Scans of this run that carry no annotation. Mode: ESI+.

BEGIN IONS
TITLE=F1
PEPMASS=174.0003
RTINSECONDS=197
160.0137 100
116.9664 19
159.0135 16
159.9850 16
130.9821 10
145.9971 9
131.9535 9
131.9818 7
132.0810 6
117.9664 5
157.9971 5
144.9978 4
END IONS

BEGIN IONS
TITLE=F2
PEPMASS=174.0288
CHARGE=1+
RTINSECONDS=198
160.0137 100
116.9664 18
159.0135 16
159.9850 14
130.9821 9
131.9535 9
131.9817 9
145.9971 7
132.0810 7
117.9663 6
157.9969 5
144.9975 3
END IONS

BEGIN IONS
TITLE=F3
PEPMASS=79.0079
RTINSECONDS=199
63.9979 100
61.0109 34
62.0187 9
62.9901 4
END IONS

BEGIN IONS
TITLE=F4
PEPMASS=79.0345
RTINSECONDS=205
63.9979 100
61.0108 35
62.0187 8
62.9901 4
END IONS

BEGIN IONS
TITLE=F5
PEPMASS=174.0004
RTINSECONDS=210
160.0136 100
159.0134 17
116.9664 15
159.9849 12
130.9821 9
131.9535 9
131.9818 8
145.9972 8
132.0810 7
117.9663 6
157.9970 5
144.9978 3
END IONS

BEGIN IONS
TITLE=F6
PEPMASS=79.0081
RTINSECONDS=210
63.9979 100
61.0109 34
62.0187 9
62.9901 4
END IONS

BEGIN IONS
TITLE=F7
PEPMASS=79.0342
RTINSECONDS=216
63.9979 100
61.0108 34
62.0187 8
62.9901 4
END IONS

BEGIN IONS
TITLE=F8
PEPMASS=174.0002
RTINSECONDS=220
160.0137 100
159.0135 16
116.9664 15
159.9850 12
130.9821 9
145.9972 8
131.9818 8
131.9535 7
132.0811 7
117.9663 6
157.9982 5
144.9977 4
END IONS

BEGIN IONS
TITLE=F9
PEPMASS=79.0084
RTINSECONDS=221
63.9979 100
61.0108 34
62.0187 8
62.9901 4
END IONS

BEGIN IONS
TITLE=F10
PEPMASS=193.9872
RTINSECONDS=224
138.1279 100
166.1232 100
148.1124 94
135.0441 93
176.1076 54
58.0653 49
149.0600 48
176.0713 41
110.0600 39
121.0652 37
176.0818 36
95.8838 34
138.1333 33
135.0920 33
166.0868 29
53.9733 27
END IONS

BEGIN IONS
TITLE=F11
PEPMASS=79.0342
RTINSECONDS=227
63.9979 100
61.0108 35
62.0187 8
62.9901 4
END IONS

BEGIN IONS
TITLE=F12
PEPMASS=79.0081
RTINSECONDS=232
63.9979 100
61.0108 35
62.0186 8
62.9901 4
END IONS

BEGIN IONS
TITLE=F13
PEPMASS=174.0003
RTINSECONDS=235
160.0137 100
159.0134 15
116.9664 15
159.9849 12
130.9820 9
131.9817 8
131.9535 8
145.9970 7
132.0810 6
117.9663 6
157.9969 5
144.9976 4
END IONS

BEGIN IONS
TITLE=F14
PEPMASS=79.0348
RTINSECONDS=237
63.9979 100
61.0109 34
62.0187 8
62.9901 4
END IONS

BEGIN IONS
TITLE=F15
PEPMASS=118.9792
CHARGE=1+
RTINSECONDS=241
91.0545 100
104.9635 12
90.9479 10
72.9373 6
56.9425 5
117.0702 4
END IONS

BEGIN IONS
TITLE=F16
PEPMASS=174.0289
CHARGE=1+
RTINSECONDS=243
160.0137 100
116.9664 16
159.0135 15
159.9850 14
130.9821 9
131.9535 8
131.9817 8
145.9971 8
132.0810 6
117.9663 6
157.9970 5
144.9978 3
174.0287 3
END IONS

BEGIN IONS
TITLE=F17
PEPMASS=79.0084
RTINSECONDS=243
63.9979 100
61.0109 34
62.0187 8
62.9901 4
END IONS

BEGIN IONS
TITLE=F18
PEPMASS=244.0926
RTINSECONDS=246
181.0659 100
198.0932 27
180.0635 20
197.0899 4
END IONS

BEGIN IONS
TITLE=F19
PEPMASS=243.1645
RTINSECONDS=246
180.0632 100
197.0898 28
END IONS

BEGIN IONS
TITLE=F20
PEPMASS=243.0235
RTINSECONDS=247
180.0632 100
197.0899 29
END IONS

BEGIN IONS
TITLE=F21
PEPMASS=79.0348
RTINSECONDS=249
63.9979 100
61.0109 34
62.0187 8
62.9901 4
END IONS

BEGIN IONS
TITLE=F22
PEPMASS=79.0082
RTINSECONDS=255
63.9979 100
61.0109 34
62.0187 8
62.9901 4
END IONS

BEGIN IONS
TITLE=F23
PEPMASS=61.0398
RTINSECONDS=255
61.0399 100
61.0109 80
61.0287 25
61.0650 22
61.0479 14
61.0844 13
END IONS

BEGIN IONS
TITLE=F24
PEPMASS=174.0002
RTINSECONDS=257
160.0136 100
116.9663 17
159.0134 16
159.9849 12
131.9817 9
145.9971 9
131.9535 8
130.9820 8
132.0809 7
117.9662 6
157.9969 5
144.9977 4
END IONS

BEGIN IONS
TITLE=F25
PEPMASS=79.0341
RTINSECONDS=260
63.9979 100
61.0109 33
62.0187 8
62.9901 4
END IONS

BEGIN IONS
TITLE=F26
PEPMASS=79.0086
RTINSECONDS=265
63.9979 100
61.0109 34
62.0187 8
62.9902 4
END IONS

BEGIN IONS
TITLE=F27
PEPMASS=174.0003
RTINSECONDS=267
160.0137 100
116.9664 18
159.0134 16
159.9850 14
130.9821 9
145.9971 9
131.9818 9
131.9535 9
132.0809 6
117.9662 6
157.9970 5
144.9977 4
END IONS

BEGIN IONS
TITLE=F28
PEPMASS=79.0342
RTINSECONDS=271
63.9979 100
61.0109 35
62.0187 9
62.9901 4
END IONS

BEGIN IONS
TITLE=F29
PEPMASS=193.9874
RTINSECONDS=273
138.1279 100
166.1228 100
135.0442 93
152.1074 63
176.0708 55
97.1014 48
124.1125 47
166.0867 46
176.1073 41
149.0600 40
152.0706 36
165.9880 33
176.1521 32
148.1119 31
135.9256 30
121.1010 29
122.0963 29
128.9982 29
END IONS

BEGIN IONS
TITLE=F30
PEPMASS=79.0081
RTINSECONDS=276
63.9979 100
61.0109 35
62.0187 8
62.9901 3
END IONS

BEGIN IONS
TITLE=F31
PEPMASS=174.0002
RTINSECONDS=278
160.0137 100
116.9664 17
159.0135 16
159.9850 15
130.9821 10
131.9535 8
131.9818 8
145.9971 8
132.0811 6
117.9663 6
157.9969 5
144.9978 4
END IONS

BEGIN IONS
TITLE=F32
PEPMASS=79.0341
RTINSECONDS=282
63.9979 100
61.0109 35
62.0187 9
62.9901 4
END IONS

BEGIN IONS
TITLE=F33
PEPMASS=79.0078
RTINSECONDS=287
63.9979 100
61.0108 34
62.0187 8
62.9901 3
END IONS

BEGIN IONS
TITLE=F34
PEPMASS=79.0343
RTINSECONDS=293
63.9979 100
61.0109 34
62.0187 8
62.9901 4
END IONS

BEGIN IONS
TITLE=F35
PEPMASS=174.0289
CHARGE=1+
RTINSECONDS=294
160.0136 100
116.9664 18
159.0134 17
159.9849 14
130.9821 11
131.9818 10
145.9972 9
131.9535 8
132.0810 8
117.9663 7
157.9970 5
144.9977 3
174.0285 3
END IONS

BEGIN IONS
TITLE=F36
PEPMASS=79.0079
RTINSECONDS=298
63.9979 100
61.0108 34
62.0187 9
62.9901 4
END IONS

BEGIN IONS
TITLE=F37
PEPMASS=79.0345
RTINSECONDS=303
63.9979 100
61.0109 34
62.0187 8
62.9901 4
END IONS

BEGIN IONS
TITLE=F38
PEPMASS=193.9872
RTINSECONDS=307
166.1231 100
135.0446 74
138.1284 57
176.0713 56
58.0656 46
124.1125 44
152.0713 43
149.0606 41
152.1074 34
147.1162 33
110.0604 32
113.0616 31
121.0652 30
57.0266 25
END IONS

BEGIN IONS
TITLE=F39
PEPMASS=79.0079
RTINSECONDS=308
63.9979 100
61.0108 35
62.0187 9
62.9901 4
END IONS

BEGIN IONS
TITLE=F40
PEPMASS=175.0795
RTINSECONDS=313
161.0103 100
175.0805 17
113.0792 16
146.9946 10
132.9789 9
114.0632 8
96.0526 8
118.9632 6
158.9946 6
157.0695 4
131.0900 4
68.0577 4
70.0734 4
112.0759 3
95.0687 3
END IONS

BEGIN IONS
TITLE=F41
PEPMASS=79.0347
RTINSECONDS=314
63.9979 100
61.0108 34
62.0186 9
62.9901 4
END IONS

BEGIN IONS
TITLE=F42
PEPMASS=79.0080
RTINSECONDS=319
63.9979 100
61.0108 34
62.0187 8
62.9901 4
END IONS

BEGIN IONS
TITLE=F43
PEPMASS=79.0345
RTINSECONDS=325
63.9979 100
61.0109 34
62.0187 8
62.9901 3
END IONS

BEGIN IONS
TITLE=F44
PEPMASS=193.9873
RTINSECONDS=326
135.0443 100
166.1229 100
124.1123 74
138.1281 68
176.1075 66
152.1074 60
97.1013 56
107.0852 43
176.0715 43
149.0601 41
147.9702 41
138.0917 37
151.9878 36
74.9185 35
96.9107 35
END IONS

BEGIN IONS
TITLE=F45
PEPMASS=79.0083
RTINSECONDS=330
63.9979 100
61.0108 35
62.0187 9
62.9901 4
END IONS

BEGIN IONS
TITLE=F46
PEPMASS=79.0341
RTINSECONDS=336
63.9979 100
61.0108 35
62.0186 8
62.9901 4
END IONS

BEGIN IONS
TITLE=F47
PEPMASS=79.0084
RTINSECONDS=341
63.9979 100
61.0108 35
62.0186 8
62.9901 4
END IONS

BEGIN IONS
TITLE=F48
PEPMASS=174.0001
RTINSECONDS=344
160.0137 100
116.9664 17
159.0135 16
159.9850 15
130.9821 10
145.9972 9
131.9535 9
131.9818 8
132.0809 6
117.9663 5
157.9968 5
112.0759 4
END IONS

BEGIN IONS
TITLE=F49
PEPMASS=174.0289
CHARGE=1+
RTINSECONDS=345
160.0137 100
116.9664 18
159.0135 17
159.9850 16
130.9821 10
131.9535 10
145.9970 8
131.9816 7
117.9663 7
157.9980 5
132.0809 4
144.9977 4
112.0759 4
END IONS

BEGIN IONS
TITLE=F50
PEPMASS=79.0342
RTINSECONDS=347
63.9979 100
61.0109 34
62.0187 8
62.9901 4
END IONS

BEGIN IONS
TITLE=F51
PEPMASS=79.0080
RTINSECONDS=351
63.9979 100
61.0109 33
62.0187 8
62.9901 4
END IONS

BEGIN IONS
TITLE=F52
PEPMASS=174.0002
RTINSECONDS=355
160.0135 100
116.9664 19
159.9849 17
159.0135 16
130.9821 12
131.9535 10
145.9970 8
131.9816 8
132.0809 6
157.9969 5
117.9663 5
144.9978 4
112.0759 4
END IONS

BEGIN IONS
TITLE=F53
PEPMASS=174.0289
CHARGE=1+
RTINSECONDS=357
160.0137 100
116.9664 18
159.9849 15
159.0135 14
130.9821 10
131.9535 9
131.9817 9
145.9971 8
132.0809 6
117.9663 6
157.9983 5
144.9976 4
112.0760 3
END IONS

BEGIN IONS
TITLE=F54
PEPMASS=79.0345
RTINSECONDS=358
63.9979 100
61.0109 34
62.0187 8
62.9902 4
END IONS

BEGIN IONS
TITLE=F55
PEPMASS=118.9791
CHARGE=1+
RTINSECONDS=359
91.0545 100
104.9636 13
90.9479 10
72.9373 6
56.9425 6
117.0702 4
79.0544 4
END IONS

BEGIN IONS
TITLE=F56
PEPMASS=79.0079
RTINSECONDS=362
63.9979 100
61.0109 33
62.0187 8
62.9901 3
END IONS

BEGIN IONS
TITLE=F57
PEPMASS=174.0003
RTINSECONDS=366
160.0138 100
116.9664 16
159.0134 15
159.9850 12
145.9971 8
130.9821 8
131.9535 7
131.9818 7
132.0809 7
117.9664 6
157.9970 5
144.9977 4
END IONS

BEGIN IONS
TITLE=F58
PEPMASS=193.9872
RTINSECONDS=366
135.0444 100
152.1071 98
166.1232 89
176.1071 84
138.1277 75
176.0710 72
98.0603 68
176.1157 65
149.0603 57
124.1125 54
179.9284 43
58.0655 39
125.0926 38
74.0039 36
60.9938 36
END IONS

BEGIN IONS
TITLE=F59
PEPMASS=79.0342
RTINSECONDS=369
63.9979 100
61.0108 34
62.0187 9
62.9901 4
END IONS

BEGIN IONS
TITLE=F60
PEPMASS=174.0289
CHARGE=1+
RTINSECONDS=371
160.0137 100
116.9664 17
159.0134 16
159.9850 14
130.9821 11
145.9971 9
131.9816 8
131.9535 8
132.0810 7
117.9663 6
157.9983 5
144.9977 4
174.0289 3
END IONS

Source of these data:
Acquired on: Q Exactive HF
Material: river surface water
Extract: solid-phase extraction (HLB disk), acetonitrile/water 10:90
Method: LC-HRMS Q Exactive HF, positive mode
Setting: river, Luxembourg monitoring
Data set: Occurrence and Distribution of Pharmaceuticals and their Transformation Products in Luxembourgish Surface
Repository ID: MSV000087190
